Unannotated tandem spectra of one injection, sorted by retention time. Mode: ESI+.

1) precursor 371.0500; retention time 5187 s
259.131 <100>
329.015 <95>
354.962 <78>
353.174 <58>
241.080 <34>
128.985 <34>
147.050 <27>
194.978 <21>
311.081 <16>
352.278 <14>
295.008 <13>
255.180 <10>
268.315 <9>
325.271 <8>
283.099 <7>
313.302 <7>
183.014 <6>
111.094 <6>

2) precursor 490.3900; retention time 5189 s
472.438 <100>
473.340 <72>
391.303 <63>
445.402 <58>
455.416 <35>
430.514 <29>
432.421 <27>
403.360 <18>
481.943 <15>
433.340 <14>
450.188 <12>
331.355 <11>
429.890 <11>
453.054 <11>
446.430 <10>
431.460 <10>
390.251 <9>
359.288 <9>

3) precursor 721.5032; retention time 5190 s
184.072 <100>
185.076 <13>
123.042 <10>
181.082 <8>
328.868 <7>
384.467 <6>
611.812 <5>
296.722 <5>
447.360 <5>
623.474 <5>
470.930 <5>
500.656 <5>
489.196 <5>
674.131 <5>
354.318 <5>
241.910 <5>
100.112 <5>
703.414 <5>

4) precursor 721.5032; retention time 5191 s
703.705 <100>
661.558 <99>
623.623 <36>
184.079 <29>
663.569 <27>
703.068 <26>
704.817 <24>
597.500 <24>
660.851 <23>
633.395 <23>
493.414 <21>
533.453 <19>
575.528 <19>
591.565 <19>
685.767 <19>
664.536 <18>
517.430 <18>
377.324 <16>

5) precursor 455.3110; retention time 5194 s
437.417 <100>
438.458 <58>
395.350 <51>
325.273 <37>
329.187 <33>
315.179 <31>
381.276 <30>
397.250 <29>
323.198 <27>
267.231 <26>
367.298 <25>
409.434 <22>
399.298 <18>
209.068 <17>
341.283 <17>
181.062 <16>
396.374 <15>
337.231 <14>

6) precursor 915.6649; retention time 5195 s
469.353 <100>
897.873 <12>
855.880 <7>
857.072 <3>
470.322 <3>
852.907 <3>
841.767 <3>
896.899 <3>
898.956 <3>
857.732 <2>
455.407 <2>
483.374 <2>
779.368 <2>
828.293 <2>

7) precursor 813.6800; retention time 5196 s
184.007 <100>
795.819 <57>
628.561 <31>
753.673 <15>
754.803 <15>
755.897 <8>
673.624 <7>
778.296 <7>
795.172 <7>
725.553 <6>
728.682 <5>
796.843 <5>
627.548 <4>
739.632 <4>
768.836 <3>
715.740 <3>
674.629 <3>
641.651 <3>

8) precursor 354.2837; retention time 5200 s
103.090 <100>
175.074 <72>
337.260 <29>

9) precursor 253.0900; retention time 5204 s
211.012 <100>
235.250 <55>
195.058 <17>
193.108 <16>
217.229 <10>
168.947 <8>
179.182 <5>
207.099 <4>
174.997 <4>
210.267 <4>
165.116 <4>
123.060 <3>
225.234 <3>
236.183 <3>
197.195 <2>
151.080 <2>
125.121 <2>

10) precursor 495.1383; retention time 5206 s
259.064 <100>
439.201 <20>
383.139 <10>

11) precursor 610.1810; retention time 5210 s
355.068 <100>
285.008 <30>
221.083 <28>
299.060 <19>
149.044 <17>
283.262 <15>
281.050 <15>
239.093 <13>
400.984 <12>
415.035 <9>
418.994 <6>
344.975 <5>
266.997 <5>
100.111 <4>
167.055 <3>
225.042 <2>

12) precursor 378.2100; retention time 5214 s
360.225 <100>
361.241 <55>
359.412 <24>
318.239 <19>
343.265 <19>
248.103 <18>
319.170 <16>
99.089 <13>
113.099 <12>
321.253 <11>
320.236 <11>
111.130 <11>
293.170 <10>
115.115 <10>
97.032 <9>
327.234 <8>
333.245 <8>
334.225 <8>

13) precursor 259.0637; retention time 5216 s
241.207 <100>
217.060 <86>
157.014 <37>
242.162 <30>
199.150 <29>
177.140 <16>
213.264 <11>
201.189 <9>
214.065 <9>
197.068 <9>
162.964 <9>
223.059 <9>
200.021 <7>
203.151 <7>
141.043 <7>
198.127 <6>
133.000 <6>
227.173 <5>

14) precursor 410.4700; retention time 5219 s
392.343 <100>
216.969 <71>
393.388 <54>
350.408 <29>
374.458 <13>
365.271 <12>
351.248 <9>
364.229 <9>
352.282 <9>
376.389 <7>
279.179 <6>
347.365 <6>
100.133 <6>
324.976 <6>
280.281 <6>
349.332 <5>
237.177 <5>
326.201 <5>

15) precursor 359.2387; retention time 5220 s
341.200 <100>
299.067 <25>
342.225 <23>
285.160 <20>
317.152 <19>
271.060 <15>
314.282 <15>
301.170 <13>
313.364 <12>
197.037 <10>
136.994 <9>
123.059 <8>
315.132 <8>
211.050 <8>
237.092 <7>
263.070 <7>
277.136 <7>
300.080 <6>

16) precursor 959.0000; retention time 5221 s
940.988 <100>
900.987 <82>
941.930 <51>
898.452 <46>
899.167 <22>
957.065 <17>
565.474 <17>
765.059 <16>
619.672 <16>
874.060 <15>
923.011 <14>
754.743 <14>
925.436 <14>
901.830 <14>
895.931 <13>
639.662 <12>
390.802 <12>
810.711 <12>

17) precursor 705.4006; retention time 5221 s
259.064 <100>
184.072 <43>
469.328 <27>
579.354 <12>
453.215 <11>
705.391 <11>
181.082 <9>
123.041 <8>
195.099 <7>
237.107 <5>
293.823 <5>
604.512 <5>
265.102 <5>
140.049 <5>
557.045 <5>
604.354 <4>
615.124 <4>
274.166 <4>

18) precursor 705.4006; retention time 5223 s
469.334 <100>
259.016 <58>
687.628 <12>
645.507 <9>
579.466 <7>
686.917 <4>
470.177 <4>
184.086 <3>
575.448 <3>
647.526 <3>
573.456 <2>
631.506 <2>
517.443 <2>
688.699 <2>

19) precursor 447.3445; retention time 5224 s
289.079 <100>
141.057 <63>
307.168 <30>
85.093 <16>
99.078 <14>
148.991 <6>

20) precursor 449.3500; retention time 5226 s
123.116 <100>
109.101 <76>
431.316 <76>
95.085 <70>
149.023 <69>
150.027 <63>
361.309 <61>
389.239 <59>
431.430 <51>
387.322 <47>
123.041 <44>
163.808 <41>
197.006 <41>
350.209 <39>
97.101 <38>
261.874 <37>
244.772 <34>
258.967 <33>

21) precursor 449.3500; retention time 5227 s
290.151 <100>
291.084 <94>
141.065 <87>
431.357 <83>
142.089 <69>
289.219 <45>
308.207 <38>
389.346 <36>
309.158 <34>
85.080 <23>
99.074 <21>
391.277 <20>
143.025 <18>
361.317 <14>
307.177 <13>
349.228 <11>
433.113 <11>
403.412 <11>

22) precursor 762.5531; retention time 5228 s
100.112 <100>
184.072 <92>
551.325 <14>
607.389 <11>
495.263 <8>
185.076 <4>
663.452 <3>
124.999 <2>

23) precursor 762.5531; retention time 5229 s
663.487 <100>
184.002 <21>
744.776 <10>
607.505 <9>
702.490 <4>
577.544 <4>
743.863 <3>
745.807 <3>
664.346 <2>

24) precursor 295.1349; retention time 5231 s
237.048 <100>
277.203 <81>
235.082 <16>
249.147 <10>
259.234 <10>
207.016 <9>
221.104 <7>
177.075 <7>
149.143 <6>
253.208 <6>
276.232 <5>
278.121 <5>
267.252 <5>
123.074 <5>
159.123 <4>
165.104 <4>
156.964 <4>
137.136 <4>

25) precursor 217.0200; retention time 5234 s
199.039 <100>
157.091 <98>
175.891 <90>
173.063 <70>
154.972 <51>
175.153 <40>
158.054 <23>
128.984 <19>
189.066 <17>
183.153 <15>
159.059 <14>
200.253 <13>
111.035 <8>
171.058 <8>
146.964 <7>
160.985 <6>
198.169 <6>
115.057 <5>

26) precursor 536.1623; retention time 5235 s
299.060 <100>
281.050 <75>
149.044 <73>
344.975 <35>
417.855 <16>
415.035 <14>
167.055 <14>
359.027 <13>
221.083 <12>
225.042 <9>
326.964 <8>
341.016 <7>
223.062 <7>
239.094 <7>
147.065 <5>
358.842 <5>
320.918 <4>
476.868 <4>

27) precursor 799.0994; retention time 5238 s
781.723 <100>
780.802 <86>
739.667 <70>
740.705 <47>
738.992 <34>
755.603 <23>
605.064 <22>
657.660 <18>
741.813 <18>
525.483 <16>
184.046 <14>
693.567 <13>
653.417 <13>
763.786 <12>
756.519 <12>
765.674 <12>
477.404 <12>
710.728 <12>

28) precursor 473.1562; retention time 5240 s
195.035 <100>
237.082 <34>
116.967 <19>
103.075 <15>
296.941 <11>
267.118 <11>
417.217 <11>
361.155 <7>
255.120 <7>
123.041 <6>
281.135 <5>
209.078 <5>
341.158 <5>
325.162 <5>
137.056 <4>
193.082 <4>
197.078 <4>
181.083 <4>

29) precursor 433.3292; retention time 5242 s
275.084 <100>
289.037 <91>
141.061 <63>
127.048 <57>
320.888 <49>
293.105 <36>
85.062 <34>
322.870 <34>
415.295 <25>
307.148 <23>
148.963 <20>
99.068 <16>
416.190 <8>
373.167 <6>
414.382 <6>
318.920 <5>
210.879 <4>
345.246 <3>

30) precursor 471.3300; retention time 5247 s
471.324 <100>
453.287 <22>
413.272 <12>
411.268 <11>
454.313 <8>
341.184 <7>
397.257 <7>
383.258 <7>
271.286 <6>
283.151 <5>
281.041 <5>
297.167 <5>
330.189 <4>
408.388 <4>
325.218 <4>
331.221 <4>
311.218 <4>
395.326 <3>

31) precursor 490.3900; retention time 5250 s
472.428 <100>
391.303 <93>
473.474 <80>
445.387 <71>
430.408 <49>
455.404 <29>
450.026 <26>
433.372 <26>
446.320 <22>
431.252 <19>
432.383 <18>
405.167 <17>
482.116 <17>
454.187 <17>
427.353 <16>
402.345 <16>
416.274 <15>
429.499 <14>

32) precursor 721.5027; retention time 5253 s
703.554 <100>
661.584 <76>
623.584 <24>
704.520 <21>
633.717 <21>
663.474 <20>
184.043 <19>
517.352 <18>
647.491 <17>
547.526 <17>
685.720 <15>
533.567 <15>
591.426 <14>
561.410 <14>
578.583 <14>
489.420 <13>
660.942 <13>
597.477 <13>

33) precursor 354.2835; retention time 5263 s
103.050 <100>
175.068 <71>
337.237 <29>
336.377 <7>

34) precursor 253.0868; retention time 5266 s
211.040 <100>
235.200 <64>
195.063 <19>
193.040 <18>
217.151 <11>
168.975 <10>
207.185 <9>
236.203 <5>
209.809 <5>
197.201 <4>
123.118 <4>
179.101 <4>
151.155 <3>
225.224 <3>
196.216 <3>
165.136 <2>
175.092 <2>
177.146 <2>

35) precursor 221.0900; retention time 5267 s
221.087 <100>
118.983 <32>
161.030 <29>
179.040 <8>
104.968 <4>
116.968 <2>
132.999 <2>
160.926 <2>
102.952 <1>
136.994 <1>

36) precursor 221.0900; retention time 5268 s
203.159 <100>
161.027 <44>
175.132 <31>
193.156 <14>
179.187 <13>
165.150 <12>
137.174 <10>
125.101 <6>
131.069 <5>
113.146 <5>
204.103 <5>
111.152 <5>
133.080 <5>
109.135 <4>
164.138 <4>
179.980 <4>
121.117 <4>
175.971 <3>

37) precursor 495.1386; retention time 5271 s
259.051 <100>
439.206 <19>
259.719 <10>
477.460 <6>
435.357 <3>
476.520 <3>
449.388 <2>

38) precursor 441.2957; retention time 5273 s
423.312 <100>
381.239 <56>
424.264 <42>
269.175 <30>
311.229 <28>
283.256 <26>
315.149 <25>
399.098 <24>
367.273 <21>
309.186 <20>
259.151 <19>
405.280 <19>
353.328 <19>
422.503 <19>
383.245 <18>
253.153 <16>
251.125 <16>
197.148 <15>

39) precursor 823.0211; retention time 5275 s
764.775 <100>
629.035 <46>
549.559 <24>
763.645 <18>
805.764 <17>
551.469 <17>
804.698 <16>
577.646 <12>
523.422 <10>
762.714 <8>
765.624 <7>
778.732 <7>
749.649 <6>
628.131 <5>
748.505 <5>
787.657 <4>
550.577 <4>
537.627 <4>

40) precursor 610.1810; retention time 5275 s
355.068 <100>
285.008 <38>
221.083 <31>
299.060 <23>
149.044 <21>
281.050 <17>
239.094 <17>
283.262 <15>
400.983 <11>
415.034 <10>
418.993 <8>
344.975 <6>
266.998 <6>
167.054 <4>
225.042 <3>
100.112 <3>
255.230 <3>
311.294 <3>

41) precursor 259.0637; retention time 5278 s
241.149 <100>
217.139 <65>
242.239 <44>
157.017 <31>
199.200 <30>
175.041 <15>
227.258 <13>
203.116 <11>
201.078 <11>
183.135 <9>
165.173 <8>
139.153 <8>
231.260 <7>
137.031 <6>
213.265 <6>
121.124 <5>
163.170 <5>
147.999 <5>

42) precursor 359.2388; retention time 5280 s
341.285 <100>
342.230 <52>
271.103 <49>
299.088 <43>
317.210 <25>
197.029 <24>
285.119 <23>
313.246 <22>
314.263 <20>
255.129 <18>
137.055 <18>
227.148 <17>
211.017 <17>
123.033 <15>
229.133 <13>
179.151 <12>
315.264 <11>
331.346 <11>

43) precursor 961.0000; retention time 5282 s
943.836 <100>
925.980 <50>
903.048 <39>
942.758 <33>
900.880 <23>
756.706 <15>
925.087 <11>
901.784 <10>
839.238 <9>
875.772 <8>
515.596 <7>
898.602 <7>
725.659 <7>
533.553 <7>
916.652 <6>
917.616 <6>
874.807 <5>
887.093 <5>

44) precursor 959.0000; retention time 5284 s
940.897 <100>
900.897 <68>
941.696 <67>
898.770 <31>
899.818 <27>
840.896 <24>
922.886 <19>
870.934 <19>
885.232 <15>
797.587 <15>
769.545 <15>
844.927 <14>
862.815 <13>
839.880 <13>
563.434 <13>
743.512 <13>
636.458 <12>
901.574 <11>

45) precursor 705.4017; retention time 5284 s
259.063 <100>
184.072 <40>
469.326 <24>
579.359 <11>
181.082 <9>
453.219 <8>
195.099 <7>
123.041 <6>
137.057 <5>
327.076 <5>
255.119 <4>
211.094 <4>
512.894 <4>
253.140 <4>
240.152 <4>
507.483 <4>
181.054 <4>
556.849 <4>

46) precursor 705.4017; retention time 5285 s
469.392 <100>
259.034 <57>
687.672 <13>
579.453 <12>
645.568 <8>
184.036 <7>
647.500 <4>
559.530 <3>
573.476 <3>
688.727 <3>
575.472 <3>
617.523 <3>
470.153 <2>
669.398 <2>
631.580 <2>
515.514 <2>
673.537 <2>
686.756 <2>

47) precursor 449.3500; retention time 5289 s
290.129 <100>
291.115 <92>
431.434 <77>
141.055 <76>
142.178 <60>
289.123 <40>
389.241 <35>
309.190 <30>
308.226 <21>
99.051 <20>
143.153 <15>
100.084 <15>
391.356 <15>
432.348 <10>
307.134 <10>
403.454 <8>
361.404 <8>
433.056 <7>

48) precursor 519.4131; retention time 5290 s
501.455 <100>
459.290 <48>
255.183 <20>
431.382 <19>
502.408 <19>
461.363 <17>
445.337 <17>
387.370 <16>
503.209 <12>
403.273 <11>
460.438 <11>
500.594 <11>
327.222 <11>
195.121 <10>
483.512 <10>
357.237 <10>
419.405 <9>
313.242 <9>

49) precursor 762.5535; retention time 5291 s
100.112 <100>
184.072 <90>
551.326 <15>
607.388 <11>
495.263 <8>
185.076 <3>
663.448 <2>
124.999 <2>

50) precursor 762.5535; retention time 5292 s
663.478 <100>
184.004 <18>
607.385 <10>
744.757 <5>
745.618 <4>
577.674 <4>
702.445 <4>
743.825 <3>
664.420 <3>

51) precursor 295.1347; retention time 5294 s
237.073 <100>
277.153 <72>
235.115 <13>
259.289 <10>
221.245 <7>
123.144 <7>
207.031 <6>
149.090 <6>
249.168 <6>
253.234 <6>
278.221 <6>
238.058 <5>
267.257 <5>
137.149 <4>
181.098 <4>
165.166 <4>
263.325 <4>
236.079 <4>

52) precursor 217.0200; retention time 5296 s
157.046 <100>
199.151 <99>
175.991 <73>
173.113 <64>
155.035 <53>
158.089 <35>
175.144 <18>
185.089 <14>
161.115 <13>
189.232 <12>
183.124 <10>
139.030 <9>
159.124 <8>
143.124 <7>
129.121 <7>
156.016 <7>
121.071 <6>
111.030 <5>

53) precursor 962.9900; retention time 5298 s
945.883 <100>
944.865 <83>
905.002 <45>
902.689 <43>
927.032 <30>
816.598 <25>
928.013 <24>
881.896 <16>
875.768 <16>
603.380 <15>
880.905 <15>
769.090 <13>
801.255 <13>
886.622 <12>
702.723 <11>
716.461 <11>
888.627 <10>
645.181 <10>

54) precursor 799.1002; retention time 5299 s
781.725 <100>
739.707 <99>
780.754 <82>
740.703 <46>
741.761 <32>
604.910 <27>
737.591 <21>
755.679 <21>
525.481 <20>
738.787 <19>
711.803 <17>
763.687 <17>
725.630 <15>
184.092 <15>
765.439 <15>
524.625 <14>
710.806 <14>
553.252 <13>

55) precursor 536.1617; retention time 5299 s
299.060 <100>
281.050 <74>
149.044 <59>
415.035 <39>
344.975 <28>
359.027 <16>
417.856 <14>
476.869 <13>
167.055 <13>
221.083 <12>
341.017 <11>
223.062 <8>
239.094 <7>
326.963 <6>
225.042 <5>
100.112 <4>
358.843 <4>
320.918 <3>

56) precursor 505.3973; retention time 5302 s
487.462 <100>
447.148 <40>
445.371 <38>
447.967 <14>
488.433 <12>
417.338 <12>
431.304 <11>
460.292 <10>
459.336 <10>
469.444 <8>
333.350 <8>
375.234 <7>
391.267 <7>
449.532 <7>
371.348 <6>
497.066 <6>
429.192 <6>
443.518 <6>

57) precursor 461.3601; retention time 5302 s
149.022 <100>
461.355 <22>
255.118 <19>
100.111 <8>
387.169 <7>
269.133 <6>
123.041 <5>
137.057 <5>
195.099 <5>
181.082 <5>
443.345 <4>
329.156 <4>
237.144 <4>
389.247 <3>
272.983 <3>
387.202 <3>
100.945 <3>
274.955 <3>

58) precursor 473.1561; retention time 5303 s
195.035 <100>
237.081 <36>
116.967 <19>
103.075 <14>
417.216 <13>
296.941 <11>
361.155 <8>
267.119 <8>
181.082 <6>
123.041 <6>
341.157 <6>
313.161 <6>
209.077 <6>
255.119 <6>
281.134 <5>
399.194 <4>
197.076 <4>
217.018 <3>

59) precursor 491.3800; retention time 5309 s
473.401 <100>
431.367 <35>
403.410 <16>
417.262 <16>
433.347 <15>
450.005 <14>
474.325 <13>
392.372 <10>
455.303 <10>
483.107 <10>
446.450 <9>
445.462 <8>
329.198 <8>
435.290 <7>
391.435 <6>
434.306 <6>
377.354 <6>
343.248 <5>

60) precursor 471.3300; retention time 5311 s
453.335 <100>
454.379 <42>
271.249 <37>
411.242 <36>
331.279 <27>
341.284 <27>
383.210 <24>
413.290 <24>
339.195 <23>
255.075 <17>
209.146 <16>
237.126 <16>
435.357 <15>
325.207 <15>
223.132 <15>
281.158 <14>
397.161 <13>
283.180 <13>

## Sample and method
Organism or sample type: Mus musculus
Instrument: LTQ Orbitrap Velos
Material: lung
Time: 1 days
Method: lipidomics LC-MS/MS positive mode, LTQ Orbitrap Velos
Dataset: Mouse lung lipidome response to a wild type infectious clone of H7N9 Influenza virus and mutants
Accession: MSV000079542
